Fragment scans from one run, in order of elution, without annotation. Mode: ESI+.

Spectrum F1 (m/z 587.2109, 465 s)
major: 584.873; 554.371; 545.150; 541.400; 518.834; 494.448; 320.852; 206.980; 184.886; 127.908

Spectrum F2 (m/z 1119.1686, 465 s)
major: 474.100; 473.097; 472.105; 471.103; 172.116 | minor: 475.104; 288.026; 286.037; 173.113; 116.052

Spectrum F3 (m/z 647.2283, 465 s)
major: 510.846; 373.272; 295.971; 174.117; 171.010; 155.019; 122.989; 121.017; 120.001; 116.051

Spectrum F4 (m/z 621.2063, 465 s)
major: 619.460; 619.405; 607.528; 242.859; 181.945; 148.188; 140.107; 129.995; 119.005; 107.968

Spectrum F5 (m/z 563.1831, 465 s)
major: 561.400; 560.417; 560.357; 487.480; 372.293; 371.233; 338.343; 329.310; 290.162; 226.949

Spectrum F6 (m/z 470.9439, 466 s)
major: 172.115; 116.053 | minor: 286.032; 268.027; 173.117; 157.048; 129.134; 128.143; 121.973; 117.053

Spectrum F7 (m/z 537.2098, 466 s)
major: 497.284; 490.222; 332.906; 283.294; 226.043; 198.146; 149.046; 133.083; 133.009; 130.158

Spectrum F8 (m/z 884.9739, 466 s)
major: 475.098; 474.102; 473.101; 471.106; 172.115 | minor: 472.105; 288.032; 174.112; 173.117; 116.054

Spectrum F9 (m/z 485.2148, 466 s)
major: 483.573; 450.236; 401.810; 390.273; 259.124; 216.924; 216.203; 184.880; 177.081; 122.094

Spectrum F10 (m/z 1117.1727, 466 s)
major: 474.103; 473.100; 472.108; 471.102; 172.114 | minor: 888.228; 475.096; 268.027; 128.144; 116.052

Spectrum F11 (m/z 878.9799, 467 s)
major: 473.101; 472.106; 471.106; 172.115; 116.053 | minor: 475.096; 474.103; 288.033; 286.037; 173.117

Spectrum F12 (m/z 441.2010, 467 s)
major: 439.345; 374.300; 372.155; 371.192; 323.919; 323.224; 316.904; 245.812; 199.083; 163.134

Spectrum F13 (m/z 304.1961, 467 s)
major: 290.163; 273.140; 272.124; 247.121; 213.241; 212.239; 204.984; 163.134 | minor: 172.854

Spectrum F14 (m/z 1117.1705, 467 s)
major: 474.105; 473.106; 472.107; 471.104; 172.116 | minor: 476.104; 286.030; 226.947; 173.115; 116.055

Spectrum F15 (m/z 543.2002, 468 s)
major: 541.176; 524.486; 485.308; 463.261; 432.252; 404.248; 342.246; 276.740; 268.962; 184.880

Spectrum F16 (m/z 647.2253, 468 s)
major: 645.429; 535.322; 411.096; 391.319; 201.028; 184.890; 172.122; 171.016; 121.016; 106.953

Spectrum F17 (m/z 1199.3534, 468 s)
major: 922.582; 884.745; 692.607; 656.152; 603.459; 573.818; 294.921; 270.980; 226.945; 220.175

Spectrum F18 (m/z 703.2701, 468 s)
major: 700.492; 699.989; 644.949; 635.181; 591.389; 367.192; 310.313; 269.860; 227.956; 226.944

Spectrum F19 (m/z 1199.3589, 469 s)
major: 899.601; 547.873; 454.186; 362.921; 323.973; 302.953; 270.980; 226.960; 219.175; 158.960

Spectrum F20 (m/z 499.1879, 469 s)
major: 467.313; 467.262; 451.221; 369.197; 330.066; 313.160; 303.292; 255.192; 225.078; 158.963

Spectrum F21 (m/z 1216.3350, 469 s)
major: 864.989; 793.519; 753.639; 706.732; 532.272; 507.806; 469.942; 430.933; 379.920; 309.171

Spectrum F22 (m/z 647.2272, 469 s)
major: 645.571; 645.460; 644.424; 372.197; 367.157; 349.117; 306.901; 247.174; 189.091; 139.089

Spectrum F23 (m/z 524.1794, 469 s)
major: 522.583; 449.110; 434.262; 301.051; 252.876; 227.095; 226.951; 185.895; 181.959; 156.991

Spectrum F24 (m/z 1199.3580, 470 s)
major: 1069.954; 926.288; 883.508; 796.813; 666.563; 642.908; 566.229; 359.947; 279.106; 219.177

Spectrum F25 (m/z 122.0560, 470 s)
major: 108.072; 107.075; 106.965; 106.063

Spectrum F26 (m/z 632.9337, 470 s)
major: 631.239; 618.537; 601.979; 598.375; 529.827; 375.209; 287.079; 226.951; 186.073; 158.962

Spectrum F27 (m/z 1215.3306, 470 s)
major: 957.617; 791.451; 768.998; 703.508; 405.854; 388.855; 377.228; 319.350; 221.086; 132.987

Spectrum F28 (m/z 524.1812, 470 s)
major: 522.585; 522.318; 521.418; 371.230; 355.168; 283.266; 252.880; 214.962; 174.122; 150.924

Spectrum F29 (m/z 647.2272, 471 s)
major: 645.488; 643.610; 605.431; 536.318; 479.269; 423.221; 226.948; 153.003; 138.007; 118.998

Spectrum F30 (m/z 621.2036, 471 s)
major: 619.432; 608.716; 584.316; 375.209; 348.798; 320.083; 311.131; 289.136; 241.970; 128.960

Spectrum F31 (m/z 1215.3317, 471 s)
major: 1036.586; 1031.248; 881.804; 617.350; 472.888; 371.173; 362.913; 270.983; 187.101; 175.040

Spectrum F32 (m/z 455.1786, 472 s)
major: 452.494; 451.145; 451.115; 444.192; 375.229; 238.749; 230.062; 184.890; 123.938 | minor: 296.917

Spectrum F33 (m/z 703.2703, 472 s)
major: 701.475; 670.473; 663.565; 529.314; 479.249; 461.252; 371.161; 226.951; 193.088; 158.963

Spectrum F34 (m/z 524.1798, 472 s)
major: 522.594; 492.309; 390.313; 371.165; 291.150; 271.320; 240.928; 182.964; 131.040; 116.089

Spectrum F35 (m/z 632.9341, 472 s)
major: 631.358; 629.400; 598.397; 490.720; 457.291; 387.248; 293.167; 245.849; 226.949; 207.166

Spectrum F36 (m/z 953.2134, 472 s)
major: 731.405; 675.350; 620.285; 619.295; 564.224; 563.233; 415.173; 252.874; 163.110; 107.050

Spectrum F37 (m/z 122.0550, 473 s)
major: 107.101; 107.074; 106.065

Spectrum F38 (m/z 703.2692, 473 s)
major: 701.474; 700.865; 596.998; 592.402; 592.212; 591.374; 510.666; 343.159; 184.889; 172.121

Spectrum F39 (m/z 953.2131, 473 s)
major: 732.415; 731.422; 676.356; 675.354; 619.293; 563.233; 415.169; 205.123; 163.114; 107.050

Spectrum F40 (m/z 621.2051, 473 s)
major: 619.412; 586.868; 334.830; 311.315; 264.928; 219.157; 192.140; 163.116; 129.990; 129.075

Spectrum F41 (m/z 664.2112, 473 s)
major: 661.346; 471.094; 311.298; 309.290; 285.815; 272.857; 137.005; 133.060; 128.134; 95.090

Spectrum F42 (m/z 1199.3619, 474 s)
major: 922.591; 921.582; 901.593; 900.567; 675.362; 563.216; 471.219; 220.177; 219.171; 163.114

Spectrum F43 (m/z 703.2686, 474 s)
major: 700.001; 665.545; 621.446; 592.394; 591.387; 479.265; 435.029; 226.950; 158.961; 99.040

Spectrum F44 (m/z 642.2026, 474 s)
major: 640.436; 617.888; 586.979; 509.821; 391.302; 313.325; 284.262; 253.070; 153.001; 121.014

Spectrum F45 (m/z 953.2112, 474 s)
major: 732.410; 731.408; 676.341; 675.353; 620.315; 619.302; 564.223; 563.221; 415.177; 163.111

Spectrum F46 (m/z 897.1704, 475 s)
major: 675.355; 620.291; 619.283; 563.222; 513.257; 415.176; 163.155; 163.112; 149.100; 149.061

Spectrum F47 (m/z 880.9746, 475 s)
major: 473.105; 472.106; 471.105; 172.112; 128.141 | minor: 642.928; 474.097; 173.110; 172.033; 154.967

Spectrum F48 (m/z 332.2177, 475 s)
major: 317.223; 316.178; 275.146; 240.272; 237.891; 235.134; 230.125; 185.818; 184.888; 123.124

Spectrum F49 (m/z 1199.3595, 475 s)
major: 922.584; 921.577; 899.591; 843.539; 730.270; 681.481; 619.294; 415.173; 219.173; 175.965

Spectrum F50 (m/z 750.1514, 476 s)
major: 711.379; 710.381; 709.375; 695.340; 693.341 | minor: 747.511; 712.381; 694.352; 463.230; 251.088

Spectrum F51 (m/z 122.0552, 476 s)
major: 120.083; 108.074; 107.076; 106.064; 101.907 | minor: 107.122

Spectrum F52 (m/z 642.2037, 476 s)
major: 640.415; 639.410; 584.392; 391.302; 291.116; 283.271; 153.000; 137.007; 121.015; 119.002

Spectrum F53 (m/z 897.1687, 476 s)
major: 712.289; 676.353; 675.337; 620.305; 619.281; 564.238; 563.224; 457.193; 163.111; 107.049

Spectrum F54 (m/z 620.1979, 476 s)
major: 618.471; 618.408; 617.457; 606.111; 602.662; 585.384; 493.807; 363.422; 300.088; 125.026

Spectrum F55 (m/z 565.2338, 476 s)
major: 563.372; 562.772; 532.345; 515.332; 481.248; 451.542; 267.267; 179.081; 161.130; 158.972

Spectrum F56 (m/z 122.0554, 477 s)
major: 120.074; 107.072; 106.066; 96.929

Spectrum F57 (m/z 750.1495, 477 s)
major: 748.518; 747.507; 711.377; 710.379; 709.377; 693.339; 205.086 | minor: 748.487; 712.366; 251.089

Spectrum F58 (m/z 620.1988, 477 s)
major: 617.442; 605.245; 599.632; 393.062; 352.177; 320.169; 220.182; 219.171; 216.930; 186.907

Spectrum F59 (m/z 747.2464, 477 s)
major: 710.385; 710.371; 709.378; 693.350 | minor: 745.560; 745.518; 711.380; 687.485; 463.222; 251.093

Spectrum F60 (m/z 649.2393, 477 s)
major: 647.450; 591.390; 538.353; 537.332; 512.156; 405.189; 224.103; 213.080; 167.065; 143.186

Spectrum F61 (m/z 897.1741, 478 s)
major: 676.359; 675.337; 620.294; 619.292; 563.229; 415.175; 373.188; 164.121; 163.109; 107.048

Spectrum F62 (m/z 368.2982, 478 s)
major: 366.224; 357.125; 324.313; 322.173; 297.099; 290.074; 213.110; 206.932; 180.146 | minor: 200.907

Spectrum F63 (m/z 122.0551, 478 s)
major: 120.082; 108.083; 107.073; 106.064

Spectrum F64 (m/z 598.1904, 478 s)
major: 595.378; 536.919; 505.368; 365.220; 341.381; 329.232; 267.283; 239.096; 174.088; 171.063

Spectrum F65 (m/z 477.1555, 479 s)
major: 475.330; 475.274; 417.358; 365.188; 314.178; 191.116; 173.120; 172.113; 118.048; 104.964

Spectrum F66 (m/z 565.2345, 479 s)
major: 563.371; 562.400 | minor: 562.871; 422.431; 405.275; 206.196; 173.857; 173.105; 170.093; 139.072

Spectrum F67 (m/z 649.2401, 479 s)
major: 647.444; 589.441; 537.336; 535.325; 477.312; 291.119; 243.949; 213.118; 213.079; 178.065

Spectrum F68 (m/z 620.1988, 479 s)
major: 617.452; 576.882; 501.390; 474.122; 401.276; 352.804; 315.089; 163.109; 163.071; 147.080

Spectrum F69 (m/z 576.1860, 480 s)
major: 573.436; 561.432; 371.191; 371.163; 269.096; 216.900; 175.095; 161.046; 111.048; 102.952

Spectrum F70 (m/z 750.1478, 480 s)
major: 748.507; 747.497; 712.382; 711.380; 710.376; 709.377; 251.090; 205.087 | minor: 695.335; 693.352

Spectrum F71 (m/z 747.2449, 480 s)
major: 710.383; 709.377; 251.090 | minor: 745.537; 693.372; 576.387; 575.351; 233.081; 205.084; 166.060

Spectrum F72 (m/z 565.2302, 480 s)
major: 563.369; 562.365; 329.173; 310.296; 282.281 | minor: 563.447; 324.123; 226.951; 217.114; 169.938

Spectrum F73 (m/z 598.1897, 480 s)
major: 596.555; 596.414; 595.367; 595.234; 515.408; 493.356; 412.234; 365.226; 116.087; 109.102

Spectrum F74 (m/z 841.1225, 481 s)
major: 838.596; 620.290; 619.300; 564.221; 563.214; 523.442; 219.178; 163.115; 149.056; 107.047

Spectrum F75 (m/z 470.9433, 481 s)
major: 172.115; 116.052 | minor: 469.376; 258.945; 253.951; 209.087; 128.143; 124.921; 121.017; 118.146

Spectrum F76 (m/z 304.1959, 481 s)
major: 287.163; 260.141; 213.240; 212.234; 163.068; 96.078 | minor: 273.120; 208.159

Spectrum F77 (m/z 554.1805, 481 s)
major: 551.627; 551.475; 431.070; 391.281; 385.734; 378.238; 271.176; 214.962; 212.103; 97.105

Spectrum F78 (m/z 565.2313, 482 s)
major: 563.373; 562.401; 515.422; 470.701; 399.098; 275.269; 226.957; 180.138; 174.085; 151.151

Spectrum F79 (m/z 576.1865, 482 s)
major: 574.440; 574.403; 536.435; 534.308; 398.348; 270.862; 198.993; 144.081; 137.059; 133.092

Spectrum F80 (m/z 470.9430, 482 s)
major: 172.115; 116.053 | minor: 279.086; 273.110; 174.108; 173.119; 136.119; 135.924; 117.057; 108.088

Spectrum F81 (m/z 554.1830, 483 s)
major: 552.651; 552.474; 551.627; 550.623; 550.251; 477.009; 346.834; 198.996; 188.109; 129.991

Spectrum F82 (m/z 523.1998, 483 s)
major: 520.296; 481.289; 435.232; 432.070; 377.870; 303.990; 298.343; 268.261; 219.954; 169.049

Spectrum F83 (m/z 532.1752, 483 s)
major: 530.407; 530.354; 529.394; 518.105; 393.192; 329.238; 260.934; 213.011; 209.136; 150.943

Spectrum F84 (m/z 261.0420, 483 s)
major: 235.079; 232.068; 191.077; 184.088

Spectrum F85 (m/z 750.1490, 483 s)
major: 748.502; 711.379; 710.388; 709.384; 251.090 | minor: 747.521; 712.384; 693.335; 636.362; 269.100

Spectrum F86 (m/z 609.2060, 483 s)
major: 606.412; 576.376; 441.219; 438.023; 283.261; 267.001; 244.836; 228.206; 144.079; 144.028

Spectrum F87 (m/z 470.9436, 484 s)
major: 172.116; 116.053 | minor: 296.030; 288.024; 286.038; 249.072; 206.076; 174.112; 173.123; 128.145

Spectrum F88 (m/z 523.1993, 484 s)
major: 521.318; 519.815; 512.233; 502.612; 457.210; 298.357; 298.315; 270.282; 237.094; 216.818

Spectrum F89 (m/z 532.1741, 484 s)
major: 530.413; 530.299; 529.406; 495.300; 482.391; 363.262; 219.152; 164.048; 133.091; 117.839

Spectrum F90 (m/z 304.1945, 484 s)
major: 284.149; 245.138; 213.240; 212.236; 135.968; 97.099

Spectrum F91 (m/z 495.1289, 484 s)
major: 473.854; 469.704; 453.367; 439.812; 365.926; 288.808; 226.949; 158.962; 155.938; 141.051

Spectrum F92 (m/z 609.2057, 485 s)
major: 607.403; 607.323; 606.881; 369.204; 346.182; 283.263; 154.923; 147.068; 135.002; 111.080

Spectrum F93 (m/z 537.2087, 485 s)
major: 495.300 | minor: 497.318; 496.301; 452.219; 445.288; 439.165; 397.331; 373.838; 371.163; 226.963

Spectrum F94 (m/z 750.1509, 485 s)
major: 748.498; 712.382; 711.374; 710.379; 709.376; 251.092 | minor: 695.337; 693.334; 653.311; 205.086

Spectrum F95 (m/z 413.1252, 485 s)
major: 380.156; 322.348; 301.144; 273.097; 189.017; 158.090; 153.004; 116.052; 107.968; 95.060

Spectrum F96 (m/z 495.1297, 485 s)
major: 493.302; 489.979; 435.660; 391.241; 342.006; 260.259; 248.904; 233.190; 226.972; 125.090

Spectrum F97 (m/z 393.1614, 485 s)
major: 149.023 | minor: 376.193; 319.147; 173.086; 171.045; 158.894; 151.027; 150.025; 148.947; 121.027

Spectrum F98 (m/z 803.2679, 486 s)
major: 414.270; 413.264; 301.139 | minor: 415.266; 302.143; 226.951; 189.019; 167.214

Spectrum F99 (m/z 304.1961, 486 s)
major: 302.163; 290.169; 272.134; 212.238 | minor: 212.941; 103.037

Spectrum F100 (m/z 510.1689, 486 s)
major: 508.545; 457.337; 413.254; 363.797; 246.077; 172.111; 158.957; 133.161; 123.940; 122.097

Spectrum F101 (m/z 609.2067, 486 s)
major: 606.430; 605.416; 593.797; 589.416; 577.393; 412.000; 222.152; 214.261; 136.084; 135.011

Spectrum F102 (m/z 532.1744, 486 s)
major: 530.384; 529.420; 529.376; 517.366; 495.299; 487.322; 471.340; 435.909; 224.141; 144.069

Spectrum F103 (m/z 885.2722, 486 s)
major: 496.299; 495.301; 413.264 | minor: 465.232; 414.269; 393.188; 328.162; 301.136; 175.106; 128.147

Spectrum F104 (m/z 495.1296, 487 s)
major: 493.262; 484.913; 453.676; 435.248; 413.273; 355.707; 194.104; 184.887; 161.119; 158.967

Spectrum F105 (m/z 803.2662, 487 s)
major: 414.266; 413.263 | minor: 724.587; 665.561; 553.363; 415.280; 393.038; 355.002; 298.249; 255.936

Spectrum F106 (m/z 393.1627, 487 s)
major: 149.025 | minor: 391.232; 389.267; 305.142; 282.169; 281.164; 158.974; 140.833; 122.039; 121.027

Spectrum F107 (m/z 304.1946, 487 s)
major: 212.234; 102.979 | minor: 287.179; 274.123; 256.261; 228.079; 213.257; 184.207; 101.925

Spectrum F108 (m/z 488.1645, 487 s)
major: 486.404; 485.380; 426.778; 355.156; 305.121; 219.095; 174.080; 172.864; 158.964; 104.099

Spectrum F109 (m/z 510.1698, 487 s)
major: 508.577; 507.154; 413.244; 372.152; 337.164; 309.104; 272.814; 266.964; 156.169; 122.099

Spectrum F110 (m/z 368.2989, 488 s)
major: 365.907; 352.202; 338.086; 325.334; 243.005; 169.139; 163.154; 144.081; 129.983; 99.044

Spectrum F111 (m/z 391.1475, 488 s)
major: 389.261; 362.175; 331.198; 264.169; 183.047; 150.029; 149.129; 149.023; 136.045; 134.097

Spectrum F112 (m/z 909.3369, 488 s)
major: 905.771; 523.386; 519.316; 430.925; 402.006; 387.224; 330.243; 294.942; 226.951; 179.041

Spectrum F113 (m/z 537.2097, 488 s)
major: 535.638; 515.843; 476.817; 426.429; 371.195; 204.082; 184.891; 172.098; 150.093; 122.099

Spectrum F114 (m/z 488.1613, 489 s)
major: 486.501; 444.306; 433.266; 374.235; 250.074; 185.948; 170.816; 158.965; 129.997; 124.153

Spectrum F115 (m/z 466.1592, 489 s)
major: 464.283; 463.284; 375.159; 314.330; 284.827; 258.039; 187.139; 136.117; 136.024; 107.970

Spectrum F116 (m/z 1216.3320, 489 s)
major: 706.251; 503.848; 361.962; 356.067; 355.071; 298.215; 261.169; 226.947; 225.052; 129.988

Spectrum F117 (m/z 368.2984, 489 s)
major: 365.888; 324.329; 309.143; 277.864; 241.064; 232.978; 163.977

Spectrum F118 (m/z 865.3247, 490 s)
major: 753.764; 709.793; 565.424; 463.226; 459.030; 317.695; 268.013; 226.950; 158.965; 116.053

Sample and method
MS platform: maXis
Method: Bruker maXis qTOF, C18, positive ESI, data-dependent MS/MS
Extract: methanol
Run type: standard
Material: ELEGANTISSINE
Data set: Pretwick Phytochemical Library (NIH)
Repository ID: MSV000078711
